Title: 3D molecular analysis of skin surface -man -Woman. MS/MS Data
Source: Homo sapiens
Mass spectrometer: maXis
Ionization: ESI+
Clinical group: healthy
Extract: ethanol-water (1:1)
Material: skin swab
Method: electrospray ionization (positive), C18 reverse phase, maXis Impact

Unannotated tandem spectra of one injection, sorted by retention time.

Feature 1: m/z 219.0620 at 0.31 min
mz,intensity
114.053,456
114.984,284
128.998,327
130.048,999
131.002,568
139.029,413
141.012,327
156.120,276
175.083,405
184.891,301
191.020,448
193.089,405
202.096,353
202.945,267
217.033,405
217.108,749
217.144,276
217.188,689

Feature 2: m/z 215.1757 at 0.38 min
mz,intensity
116.076,999
119.056,999
125.983,811
128.944,679
128.987,754
131.928,698
156.108,773
173.905,509
174.985,716
180.036,754
188.977,829
192.882,698
192.984,829
197.114,698
199.071,811
213.068,829
213.103,792
213.134,716

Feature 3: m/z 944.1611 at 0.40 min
mz,intensity
95.098,500
224.862,703
252.097,610
364.934,814
395.889,592
441.820,536
491.894,629
587.820,536
654.993,463
678.039,999
734.408,518
769.863,481
775.905,721
812.876,832
837.001,555
843.924,463
869.969,500
941.988,647

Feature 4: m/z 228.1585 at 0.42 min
mz,intensity
110.950,513
114.971,554
117.082,581
128.984,500
131.047,554
141.959,999
145.038,554
153.091,689
158.075,405
178.927,716
183.033,351
186.954,513
186.988,608
189.949,337
193.975,513
200.002,500
213.110,608
226.204,554

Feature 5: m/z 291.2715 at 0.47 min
mz,intensity
112.072,171
132.995,160
142.121,185
158.115,181
160.132,999
163.040,128
198.129,132
206.078,124
207.971,132
210.025,185
229.843,135
245.032,124
249.981,164
263.859,124
271.205,195
273.215,128
289.089,178
289.112,192

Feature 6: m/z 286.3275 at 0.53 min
mz,intensity
98.979,815
120.153,507
128.107,630
187.168,600
191.968,707
195.174,415
201.205,861
221.038,584
226.063,600
226.869,538
240.999,215
241.138,461
241.237,738
248.248,753
261.150,507
270.910,999
271.884,277
284.690,477

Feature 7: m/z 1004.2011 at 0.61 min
mz,intensity
408.954,173
424.361,201
488.946,223
509.114,190
521.909,190
555.132,195
627.869,201
652.830,162
706.188,145
818.952,212
829.836,229
880.388,218
899.408,268
928.064,251
943.992,999
944.986,240
961.830,151
976.762,251

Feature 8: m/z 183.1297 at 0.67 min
mz,intensity
95.096,165
98.966,178
113.966,195
115.054,186
115.118,182
135.020,207
139.078,186
140.948,254
141.958,999
143.974,212
143.997,165
147.133,254
155.077,178
163.961,174
164.985,233
165.092,174
170.053,220
181.075,199

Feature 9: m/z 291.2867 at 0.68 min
mz,intensity
83.915,355
87.004,164
99.098,289
102.098,251
112.112,186
117.921,235
118.926,279
140.108,229
158.116,169
160.134,999
161.136,191
219.178,246
220.923,240
227.121,115
230.931,218
265.147,251
273.043,207
273.209,328

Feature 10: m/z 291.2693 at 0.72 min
mz,intensity
98.100,308
115.982,247
116.109,253
140.105,234
142.130,370
150.027,216
155.020,253
155.916,228
160.132,999
161.143,308
184.915,284
187.947,247
202.990,228
209.950,327
248.010,228
251.968,259
273.219,598
289.211,500

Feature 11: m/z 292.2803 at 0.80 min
mz,intensity
130.931,211
140.108,180
143.087,301
143.130,201
158.120,280
160.133,999
177.087,190
187.151,127
203.084,217
220.964,196
222.957,164
229.225,26
235.055,137
247.061,127
265.251,122
273.224,238
287.153,238

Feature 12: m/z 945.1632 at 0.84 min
mz,intensity
213.070,812
221.275,832
225.053,125
292.197,770
403.156,708
424.903,958
473.948,874
543.770,708
544.968,999
548.854,854
561.320,666
562.773,770
582.771,625
727.780,645
752.204,625
857.722,625
942.936,541

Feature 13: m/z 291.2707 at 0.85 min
mz,intensity
139.849,324
140.101,421
146.119,430
160.061,403
160.133,999
161.143,824
170.095,79
171.122,254
199.153,342
214.146,421
215.100,386
236.859,403
273.217,456
274.219,359
289.122,280

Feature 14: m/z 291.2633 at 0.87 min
mz,intensity
77.888,428
107.086,357
110.973,270
114.095,270
141.106,325
159.118,357
160.131,999
160.996,262
161.052,317
204.001,222
220.001,531
229.991,270
273.219,301
274.222,380
289.082,174

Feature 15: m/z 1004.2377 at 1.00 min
mz,intensity
161.016,159
535.933,130
656.783,168
676.010,154
751.402,139
832.597,168
844.769,173
921.983,149
925.836,197
937.785,159
943.997,999
944.102,255
944.995,120
945.977,125
947.383,187
947.919,125
949.590,135
963.598,130

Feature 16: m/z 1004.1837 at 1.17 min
mz,intensity
203.027,197
267.127,346
305.752,268
328.035,165
515.686,378
544.814,330
555.202,236
661.733,307
673.028,205
775.988,393
830.875,220
851.340,228
875.230,307
913.897,205
943.998,999
945.001,850
945.956,220
948.908,236

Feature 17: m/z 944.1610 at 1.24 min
mz,intensity
281.129,722
390.872,722
435.252,999
452.737,552
574.975,595
713.766,786
721.859,638
740.921,935
747.593,446
755.722,468
783.261,701
809.956,999
812.751,552
833.923,489
851.404,425
905.644,489
905.872,701
921.995,382

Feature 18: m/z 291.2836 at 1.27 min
mz,intensity
101.063,245
114.051,254
119.052,336
123.046,427
139.040,372
141.113,463
142.117,427
144.059,381
160.098,245
160.135,863
165.054,291
184.171,336
197.044,472
245.188,245
250.123,490
272.054,354
273.217,999
274.215,281

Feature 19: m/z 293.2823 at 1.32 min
mz,intensity
98.092,216
114.949,118
123.047,241
139.043,228
140.103,179
144.019,106
160.132,999
167.110,200
186.178,192
205.088,147
209.117,188
226.881,69
250.943,192
257.967,130
273.220,171
273.319,77
274.222,118

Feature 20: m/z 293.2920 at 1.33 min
mz,intensity
99.007,189
115.003,168
115.952,211
123.044,207
139.034,237
140.042,189
142.122,177
158.123,168
160.040,181
160.135,999
161.132,220
189.056,207
212.869,155
214.915,185
250.070,151
267.016,168
273.221,159
274.221,168

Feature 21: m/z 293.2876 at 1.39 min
mz,intensity
91.904,365
93.064,442
96.081,557
98.104,394
115.092,480
139.033,346
140.112,298
142.117,336
158.887,365
160.132,999
178.820,298
209.112,288
235.095,423
271.286,298
273.069,375
273.212,519
276.199,298
291.159,327

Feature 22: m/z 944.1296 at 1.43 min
mz,intensity
195.062,781
271.090,744
362.334,708
493.206,799
546.775,672
608.965,581
652.845,618
660.863,599
741.424,545
751.068,672
788.818,581
791.357,799
821.430,581
827.218,726
829.870,799
846.468,872
915.461,999
922.030,708

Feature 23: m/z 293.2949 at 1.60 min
mz,intensity
127.037,362
139.037,362
140.107,362
142.127,393
153.858,378
160.131,999
161.136,897
167.035,299
177.010,291
178.964,315
181.156,220
181.794,322
186.007,433
216.936,338
233.046,205
249.079,322
254.082,236
273.217,291

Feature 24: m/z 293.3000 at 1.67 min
mz,intensity
102.082,340
102.095,218
123.129,190
129.974,279
142.126,324
160.134,999
161.061,218
161.135,201
184.071,201
203.947,184
205.017,329
207.070,223
222.012,312
232.854,285
235.067,190
250.916,312
273.216,441
291.089,251

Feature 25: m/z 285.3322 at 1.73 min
mz,intensity
141.162,679
143.086,660
159.133,999
192.942,380
199.208,719
210.027,840
224.089,820
225.115,280
232.939,900
241.110,660
245.989,660
265.246,600
268.279,860

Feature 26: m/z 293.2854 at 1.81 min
mz,intensity
102.092,640
103.101,487
134.068,436
139.036,448
140.103,371
142.121,602
150.060,602
160.133,999
232.092,461
235.036,423
248.953,551
272.960,692
273.072,423
273.220,512
274.217,423
277.251,448
278.837,461
291.084,564

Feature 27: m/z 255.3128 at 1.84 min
mz,intensity
135.003,627
139.106,744
139.146,685
148.042,823
153.128,568
172.977,744
184.012,685
195.905,685
201.137,999
209.157,999
215.189,744
239.148,803
240.063,744

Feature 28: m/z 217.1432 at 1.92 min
mz,intensity
133.937,500
134.027,999
138.038,783
141.092,832
160.023,899
160.106,650
175.104,583
177.002,633
183.009,932
183.098,566
183.931,816
184.104,816
186.040,733
197.108,549
198.062,516
198.948,650
201.118,916
207.930,783

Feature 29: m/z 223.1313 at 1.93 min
mz,intensity
85.053,999
98.926,648
107.048,263
121.027,684
128.984,648
141.084,929
141.956,789
150.920,824
159.965,719
175.995,561
179.982,736
203.027,684

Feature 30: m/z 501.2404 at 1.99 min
mz,intensity
181.081,672
258.945,653
323.147,826
324.229,615
356.197,480
388.974,999
398.995,557
402.245,960
409.856,768
412.956,980
413.275,960
415.276,749
433.299,500
441.301,788
460.945,692
462.113,519
481.533,480
483.566,960
